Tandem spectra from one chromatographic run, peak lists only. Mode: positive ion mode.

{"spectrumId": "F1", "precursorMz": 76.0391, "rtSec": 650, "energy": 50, "peakList": {"76.0393": 100,"41.5391": 61,"71.0054": 57,"62.0006": 56,"69.4305": 55}}

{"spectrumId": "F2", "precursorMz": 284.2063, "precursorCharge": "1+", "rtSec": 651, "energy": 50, "peakList": {"71.5354": 100,"132.0140": 93,"51.0616": 84,"92.1438": 83}}

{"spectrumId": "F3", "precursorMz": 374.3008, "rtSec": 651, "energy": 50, "peakList": {"239.3372": 100,"63.7262": 85,"147.3953": 83,"83.9133": 83}}

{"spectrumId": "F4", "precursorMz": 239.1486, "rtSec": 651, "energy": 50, "peakList": {"89.0598": 100,"131.1179": 54,"88.0759": 31,"152.0363": 28,"70.0649": 28,"162.0087": 27}}

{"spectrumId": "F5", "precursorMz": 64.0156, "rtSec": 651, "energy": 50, "peakList": {"54.9056": 100,"61.6950": 92,"41.5361": 90,"44.0337": 90,"57.2155": 82,"62.2025": 82,"52.4658": 81,"40.8845": 79,"58.7451": 79,"49.4237": 78}}

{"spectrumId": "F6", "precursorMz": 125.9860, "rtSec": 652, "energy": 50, "peakList": {"108.0449": 100,"99.8501": 89,"80.8592": 74,"60.4093": 73}}

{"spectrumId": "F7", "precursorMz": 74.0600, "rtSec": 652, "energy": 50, "peakList": {"46.0651": 100,"74.0601": 6}}

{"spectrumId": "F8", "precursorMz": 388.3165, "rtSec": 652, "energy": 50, "peakList": {"76.4172": 100,"225.3533": 99,"63.3948": 86,"142.5276": 86,"382.3700": 84,"364.0721": 84,"54.1923": 82,"62.9956": 82}}

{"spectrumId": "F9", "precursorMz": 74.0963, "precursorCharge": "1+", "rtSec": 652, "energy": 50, "peakList": {"74.0963": 100,"46.0650": 11}}

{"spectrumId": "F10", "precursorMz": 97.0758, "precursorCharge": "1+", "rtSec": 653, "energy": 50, "peakList": {"97.0758": 100,"57.8223": 9}}

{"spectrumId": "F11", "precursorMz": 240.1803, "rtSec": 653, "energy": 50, "peakList": {"118.0535": 100,"95.0829": 91,"89.0600": 90,"66.0544": 82}}

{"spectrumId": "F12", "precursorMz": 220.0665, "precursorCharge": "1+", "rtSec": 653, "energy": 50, "peakList": {"69.9911": 100,"72.9018": 99,"95.0902": 99,"49.3085": 98,"195.6817": 97,"180.3848": 97,"160.5599": 96,"114.4773": 95,"65.2471": 95,"93.4911": 95}}

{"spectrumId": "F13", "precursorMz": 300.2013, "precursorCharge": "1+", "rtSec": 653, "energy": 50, "peakList": {"296.7314": 100,"145.4808": 92,"52.3474": 91,"120.7361": 90,"94.7013": 88,"119.0813": 80}}

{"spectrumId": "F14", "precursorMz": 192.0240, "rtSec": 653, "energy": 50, "peakList": {"192.0237": 100,"189.5886": 98,"62.9817": 95,"48.4941": 82,"52.3899": 75}}

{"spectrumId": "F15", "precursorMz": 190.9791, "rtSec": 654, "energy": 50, "peakList": {"180.4798": 100,"176.6221": 98,"107.1667": 97,"109.4110": 97,"92.5474": 92,"95.2904": 88,"74.7883": 87}}

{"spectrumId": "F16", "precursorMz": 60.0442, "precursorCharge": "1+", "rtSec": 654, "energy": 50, "peakList": {"60.0443": 100,"43.0178": 37,"42.0338": 3}}

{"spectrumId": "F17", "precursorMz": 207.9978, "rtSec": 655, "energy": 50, "peakList": {"110.3350": 100,"100.2652": 99,"138.7624": 96,"86.7983": 88,"51.1598": 87,"94.4090": 81,"97.9604": 79}}

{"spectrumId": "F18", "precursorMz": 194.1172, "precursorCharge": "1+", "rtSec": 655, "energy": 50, "peakList": {"135.0440": 100,"194.1169": 49,"58.0650": 35,"107.0490": 25}}

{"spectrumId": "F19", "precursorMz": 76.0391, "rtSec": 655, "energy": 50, "peakList": {"43.2705": 100,"72.9857": 88,"48.2087": 87,"40.5963": 84,"51.7217": 80}}

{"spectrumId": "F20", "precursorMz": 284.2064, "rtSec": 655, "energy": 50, "peakList": {"67.3076": 100,"67.5285": 96}}

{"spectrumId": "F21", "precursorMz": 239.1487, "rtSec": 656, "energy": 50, "peakList": {"89.0597": 100,"131.1179": 94,"88.0753": 72,"152.0377": 67,"70.0653": 64,"112.0997": 39,"84.0806": 34,"99.0915": 31,"128.0949": 29,"97.0758": 25}}

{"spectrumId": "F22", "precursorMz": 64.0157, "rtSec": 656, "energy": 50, "peakList": {"56.6470": 100,"60.1777": 91}}

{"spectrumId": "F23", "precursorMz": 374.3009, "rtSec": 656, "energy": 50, "peakList": {"154.9394": 100,"182.9706": 95,"191.9213": 87,"63.0204": 82,"312.0889": 72,"93.0271": 71,"68.9029": 70}}

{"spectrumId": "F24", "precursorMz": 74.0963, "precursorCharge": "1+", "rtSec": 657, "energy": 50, "peakList": {"74.0964": 100,"46.0651": 11}}

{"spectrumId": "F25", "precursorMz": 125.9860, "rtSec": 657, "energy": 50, "peakList": {"108.0445": 100,"124.0907": 43}}

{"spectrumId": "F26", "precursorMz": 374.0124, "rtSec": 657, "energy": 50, "peakList": {"182.9711": 100,"174.9949": 61,"356.0026": 57,"52.9565": 50}}

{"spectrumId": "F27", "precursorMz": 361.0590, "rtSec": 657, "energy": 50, "peakList": {"214.0072": 100,"354.3777": 26,"121.0189": 23,"81.0527": 21,"62.9573": 20}}

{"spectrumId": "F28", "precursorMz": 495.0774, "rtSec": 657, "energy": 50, "peakList": {"84.0444": 100,"240.0190": 95,"386.0282": 60,"361.3029": 51}}

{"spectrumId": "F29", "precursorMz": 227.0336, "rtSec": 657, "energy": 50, "peakList": {"140.0026": 100,"204.0177": 90,"91.7926": 72,"64.5582": 63,"71.6833": 61,"63.4757": 61,"121.2395": 61,"171.5909": 57,"94.9466": 55}}

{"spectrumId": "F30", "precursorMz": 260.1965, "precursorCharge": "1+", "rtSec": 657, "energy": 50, "peakList": {"84.0807": 100,"142.3287": 18,"156.3544": 17}}

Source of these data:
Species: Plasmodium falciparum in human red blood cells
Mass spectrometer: Thermo Orbitrap Exploris 240
Run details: strain: PfD7-GFP; dose: 41 µM; material: red blood cells; time: 8 h; health: infected; chromatography: HILIC; Atlantis Premier BEH Z-HILIC (100 x 2.1mm, 1.7um)
Project: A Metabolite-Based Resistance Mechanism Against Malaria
